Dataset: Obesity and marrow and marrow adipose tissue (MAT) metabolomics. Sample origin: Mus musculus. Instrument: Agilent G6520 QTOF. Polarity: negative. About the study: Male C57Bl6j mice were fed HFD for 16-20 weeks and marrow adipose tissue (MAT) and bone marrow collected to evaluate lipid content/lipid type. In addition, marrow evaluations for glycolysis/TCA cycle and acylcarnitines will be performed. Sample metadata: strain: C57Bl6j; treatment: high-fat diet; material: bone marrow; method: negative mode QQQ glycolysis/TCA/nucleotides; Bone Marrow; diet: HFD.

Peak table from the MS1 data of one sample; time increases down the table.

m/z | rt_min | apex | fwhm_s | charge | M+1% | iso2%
207.070 | 23.41 | 1.4e3 | 10 | - | - | -
312.906 | 23.41 | 1.3e3 | 10 | - | - | -
208.935 | 23.59 | 4.2e3 | 6 | - | - | -
154.947 | 23.59 | 2.7e3 | 6 | - | - | -
175.043 | 23.59 | 2.5e3 | 6 | - | - | -
487.283 | 23.59 | 2.2e3 | 7 | 1 | 30 | 53
210.932 | 23.59 | 2.1e3 | 5 | - | - | -
233.925 | 23.59 | 2.0e3 | 6 | - | - | -
336.900 | 23.59 | 1.8e3 | 7 | - | - | -
461.270 | 23.59 | 1.7e3 | 6 | - | - | -
258.922 | 23.59 | 1.7e3 | 4 | - | - | -
366.888 | 23.59 | 1.3e3 | 6 | - | - | -
173.956 | 23.59 | 1.2e3 | 5 | - | - | -
255.233 | 23.61 | 4.3e3 | 6 | 1 | 23 | -
283.265 | 23.61 | 3.6e3 | 5 | - | - | -
288.909 | 23.61 | 3.4e3 | 7 | - | - | -
306.077 | 23.61 | 2.4e3 | 5 | - | - | -
310.903 | 23.61 | 2.0e3 | 6 | - | - | -
364.889 | 23.61 | 2.0e3 | 9 | - | - | -
281.250 | 23.61 | 1.7e3 | 5 | - | - | -
287.912 | 23.61 | 1.4e3 | 7 | - | - | -
312.906 | 23.61 | 1.3e3 | 6 | - | - | -
247.043 | 23.61 | 1.2e3 | 6 | - | - | -
234.921 | 23.62 | 1.5e3 | 10 | - | - | -
247.044 | 23.87 | 1.4e3 | 4 | - | - | -
128.036 | 23.89 | 4.9e3 | 5 | - | - | -
255.233 | 23.89 | 4.8e3 | 6 | 1 | 21 | -
248.974 | 23.89 | 4.8e3 | 6 | - | - | -
208.935 | 23.89 | 4.4e3 | 6 | - | - | -
283.265 | 23.89 | 4.4e3 | 5 | - | - | -
306.079 | 23.89 | 2.7e3 | 6 | - | - | -
154.947 | 23.89 | 2.6e3 | 6 | - | - | -
364.890 | 23.89 | 2.4e3 | 6 | 1 | 22 | 59
175.043 | 23.89 | 2.2e3 | 7 | - | - | -
233.926 | 23.89 | 2.2e3 | 5 | - | - | -
336.900 | 23.89 | 1.8e3 | 6 | - | - | -
461.271 | 23.89 | 1.8e3 | 7 | - | - | -
487.284 | 23.89 | 1.8e3 | 10 | 1 | 26 | 55
370.869 | 23.89 | 1.1e3 | 7 | - | - | -
312.906 | 23.89 | 1.1e3 | 8 | - | - | -
292.893 | 23.91 | 2.6e3 | 6 | - | - | -
310.904 | 23.91 | 2.2e3 | 8 | - | - | -
210.932 | 23.91 | 2.1e3 | 7 | - | - | -
234.922 | 23.91 | 1.9e3 | 8 | - | - | -
281.250 | 24.12 | 2.4e3 | 9 | - | - | -
233.924 | 24.12 | 2.0e3 | 10 | - | - | -
247.042 | 24.12 | 1.2e3 | 12 | - | - | -
116.072 | 24.12 | 1.1e3 | 9 | - | - | -
208.935 | 24.14 | 4.5e3 | 11 | - | - | -
288.911 | 24.14 | 3.9e3 | 10 | - | - | -
175.044 | 24.14 | 2.7e3 | 12 | - | - | -
306.077 | 24.14 | 2.2e3 | 11 | - | - | -
336.901 | 24.14 | 2.0e3 | 11 | - | - | -
461.270 | 24.14 | 1.7e3 | 13 | - | - | -
370.871 | 24.14 | 1.3e3 | 12 | - | - | -
174.954 | 24.14 | 1.3e3 | 11 | - | - | -
489.281 | 24.14 | 1.3e3 | 10 | - | - | -
279.234 | 24.14 | 1.3e3 | 9 | - | - | -
256.238 | 24.14 | 1.1e3 | 9 | - | - | -
292.894 | 24.15 | 2.7e3 | 7 | - | - | -
487.282 | 24.15 | 1.7e3 | 10 | - | - | -
312.907 | 24.15 | 1.2e3 | 9 | - | - | -
364.891 | 24.17 | 2.6e3 | 12 | - | - | -
310.903 | 24.17 | 2.4e3 | 12 | - | - | -
487.287 | 24.17 | 1.6e3 | 10 | - | - | -
366.888 | 24.17 | 1.5e3 | 12 | - | - | -
255.234 | 24.20 | 5.0e3 | 10 | - | - | -
210.933 | 24.20 | 1.9e3 | 13 | - | - | -
258.923 | 24.20 | 1.5e3 | 13 | - | - | -
154.947 | 24.22 | 3.0e3 | 12 | - | - | -
287.914 | 24.24 | 1.3e3 | 4 | - | - | -
59.014 | 24.60 | 1.2e3 | 9 | - | - | -
128.035 | 24.62 | 4.7e3 | 6 | - | - | -
364.891 | 24.62 | 2.3e3 | 7 | - | - | -
306.077 | 24.62 | 2.0e3 | 14 | - | - | -
258.922 | 24.62 | 1.8e3 | 10 | - | - | -
255.233 | 24.64 | 4.4e3 | 6 | 1 | 21 | -
283.265 | 24.64 | 3.6e3 | 6 | - | - | -
234.923 | 24.64 | 1.8e3 | 6 | - | - | -
281.250 | 24.64 | 1.7e3 | 7 | - | - | -
487.286 | 24.64 | 1.4e3 | 6 | - | - | -
370.871 | 24.64 | 1.3e3 | 6 | - | - | -
366.888 | 24.64 | 1.2e3 | 9 | - | - | -
174.953 | 24.64 | 1.2e3 | 14 | - | - | -
292.892 | 24.65 | 2.2e3 | 10 | - | - | -
461.269 | 24.65 | 1.5e3 | 7 | - | - | -
292.894 | 24.75 | 1.7e3 | 8 | - | - | -
258.923 | 24.98 | 1.2e3 | 7 | - | - | -
258.921 | 25.08 | 1.5e3 | 6 | - | - | -
59.014 | 25.28 | 1.2e3 | 5 | - | - | -
128.036 | 25.38 | 2.4e3 | 5 | - | - | -
234.923 | 25.38 | 1.5e3 | 15 | - | - | -
283.266 | 25.40 | 2.6e3 | 6 | - | - | -
281.251 | 25.48 | 1.1e3 | 5 | - | - | -
306.077 | 25.68 | 1.6e3 | 51 | - | - | -
255.233 | 25.80 | 3.8e3 | 7 | - | - | -
283.264 | 25.80 | 3.2e3 | 45 | 1 | 33 | -
210.932 | 25.99 | 2.0e3 | 44 | - | - | -
174.955 | 26.11 | 1.3e3 | 44 | - | - | -
336.899 | 26.13 | 2.8e3 | 64 | 1 | 27 | -
364.890 | 26.14 | 3.0e3 | 58 | - | - | -
287.912 | 26.14 | 1.4e3 | 66 | - | - | -
173.958 | 26.16 | 1.2e3 | 61 | - | - | -
154.947 | 26.24 | 4.1e3 | 62 | - | - | -
310.902 | 26.24 | 2.5e3 | 58 | - | - | -
396.866 | 26.24 | 2.0e3 | 53 | 1 | 34 | -
366.887 | 26.24 | 1.5e3 | 67 | - | - | -
312.907 | 26.36 | 1.8e3 | 79 | - | - | -
370.869 | 26.38 | 1.6e3 | 65 | - | - | -
281.249 | 26.46 | 1.2e3 | 18 | - | - | -
59.014 | 26.53 | 2.9e3 | 4 | - | - | -
258.922 | 26.92 | 2.1e3 | 202 | - | - | -
173.958 | 26.96 | 1.3e3 | 114 | - | - | -
230.987 | 27.02 | 1.5e3 | 39 | - | - | -
501.270 | 27.02 | 1.4e3 | 41 | - | - | -
174.955 | 27.02 | 1.3e3 | 13 | - | - | -
330.980 | 27.04 | 1.4e3 | 28 | - | - | -
380.978 | 27.07 | 2.1e3 | 17 | - | - | -
174.956 | 27.09 | 1.3e3 | 87 | - | - | -
430.976 | 27.11 | 1.5e3 | 19 | - | - | -
280.985 | 27.11 | 1.4e3 | 43 | - | - | -
433.298 | 27.12 | 2.8e3 | 78 | - | - | -
407.282 | 27.16 | 2.0e3 | 76 | 1 | 35 | -
489.281 | 27.19 | 2.9e3 | 96 | 1 | 33 | -
503.278 | 27.22 | 2.0e3 | 101 | - | - | -
444.243 | 27.22 | 1.3e3 | 86 | - | - | -
227.202 | 27.24 | 1.8e3 | 18 | - | - | -
265.149 | 27.24 | 1.4e3 | 16 | - | - | -
461.271 | 27.25 | 4.4e3 | 91 | - | - | -
421.228 | 27.25 | 2.9e3 | 15 | 1 | 25 | -
154.947 | 27.27 | 3.6e3 | 158 | - | - | -
463.270 | 27.29 | 2.2e3 | 68 | - | - | -
253.217 | 27.29 | 1.2e3 | 24 | - | - | -
530.320 | 27.29 | 1.1e3 | 59 | - | - | -
297.155 | 27.30 | 1.3e3 | 13 | - | - | -
241.218 | 27.32 | 1.7e3 | 12 | - | - | -
293.181 | 27.34 | 1.3e3 | 13 | - | - | -
311.170 | 27.37 | 3.0e3 | 10 | 1 | 20 | -
462.272 | 27.39 | 1.9e3 | 38 | - | - | -
306.078 | 27.40 | 1.5e3 | 78 | - | - | -
525.670 | 27.42 | 1.5e3 | 10 | 2 | 49 | -
325.186 | 27.44 | 2.2e3 | 12 | 1 | 27 | -
59.015 | 27.44 | 2.0e3 | 5 | - | - | -
268.902 | 27.50 | 1.2e3 | 41 | - | - | -
197.808 | 27.50 | 1.2e3 | 168 | - | - | -
515.285 | 27.59 | 1.2e3 | 120 | - | - | -
488.289 | 27.64 | 1.7e3 | 7 | - | - | -
501.269 | 27.69 | 1.3e3 | 75 | - | - | -
470.259 | 27.72 | 1.2e3 | 79 | - | - | -
249.033 | 27.80 | 2.0e3 | 26 | - | - | -
330.980 | 27.85 | 1.2e3 | 29 | - | - | -
312.907 | 27.92 | 1.8e3 | 197 | - | - | -
462.270 | 27.93 | 1.2e3 | 23 | - | - | -
268.902 | 27.97 | 1.5e3 | 284 | - | - | -
366.888 | 28.03 | 1.9e3 | 113 | - | - | -
370.870 | 28.03 | 1.5e3 | 166 | - | - | -
249.032 | 28.17 | 2.2e3 | 18 | - | - | -
366.890 | 28.23 | 1.7e3 | 21 | - | - | -
289.910 | 28.35 | 1.1e3 | 129 | - | - | -
345.091 | 28.38 | 1.6e3 | 280 | - | - | -
421.227 | 28.42 | 1.4e3 | 87 | 1 | 27 | -
306.076 | 28.43 | 1.4e3 | 87 | - | - | -
209.935 | 28.55 | 1.2e3 | 35 | - | - | -
766.540 | 28.63 | 1.3e3 | 75 | - | - | -
249.034 | 28.66 | 2.0e3 | 13 | - | - | -
230.986 | 28.68 | 1.2e3 | 88 | - | - | -
433.296 | 28.73 | 1.2e3 | 49 | - | - | -
470.257 | 28.80 | 1.1e3 | 126 | 1 | 44 | -
346.879 | 28.83 | 1.2e3 | 157 | - | - | -
463.270 | 28.88 | 1.3e3 | 46 | - | - | -
366.888 | 29.18 | 1.7e3 | 246 | - | - | -
488.283 | 29.26 | 1.1e3 | 65 | - | - | -
327.018 | 29.29 | 1.6e3 | 164 | - | - | -
339.035 | 29.41 | 1.5e3 | 154 | - | - | -
227.202 | 29.54 | 1.1e3 | 55 | - | - | -
306.075 | 29.69 | 1.2e3 | 48 | - | - | -
513.296 | 29.71 | 1.1e3 | 40 | - | - | -
421.226 | 29.77 | 1.2e3 | 72 | - | - | -
274.053 | 29.91 | 1.5e3 | 215 | - | - | -
489.275 | 29.92 | 1.3e3 | 15 | 1 | 31 | -
339.032 | 30.11 | 1.2e3 | 20 | - | - | -
253.218 | 30.12 | 1.2e3 | 109 | - | - | -
489.280 | 30.16 | 1.3e3 | 98 | - | - | -
339.037 | 30.16 | 1.1e3 | 25 | - | - | -
306.077 | 30.40 | 1.2e3 | 61 | - | - | -
339.035 | 30.69 | 1.4e3 | 30 | - | - | -
253.218 | 31.71 | 1.2e3 | 86 | - | - | -
134.894 | 31.81 | 1.2e3 | 176 | - | - | -
194.909 | 32.01 | 1.1e3 | 20 | - | - | -
162.839 | 32.03 | 1.4e3 | 185 | - | - | -
279.234 | 32.06 | 1.6e3 | 245 | - | - | -
197.808 | 32.30 | 1.3e3 | 182 | - | - | -
227.202 | 32.33 | 1.2e3 | 90 | - | - | -
345.091 | 33.31 | 1.1e3 | 128 | - | - | -
249.975 | 33.64 | 1.4e3 | 183 | - | - | -
312.906 | 33.74 | 1.3e3 | 33 | - | - | -
279.236 | 34.09 | 1.3e3 | 13 | - | - | -
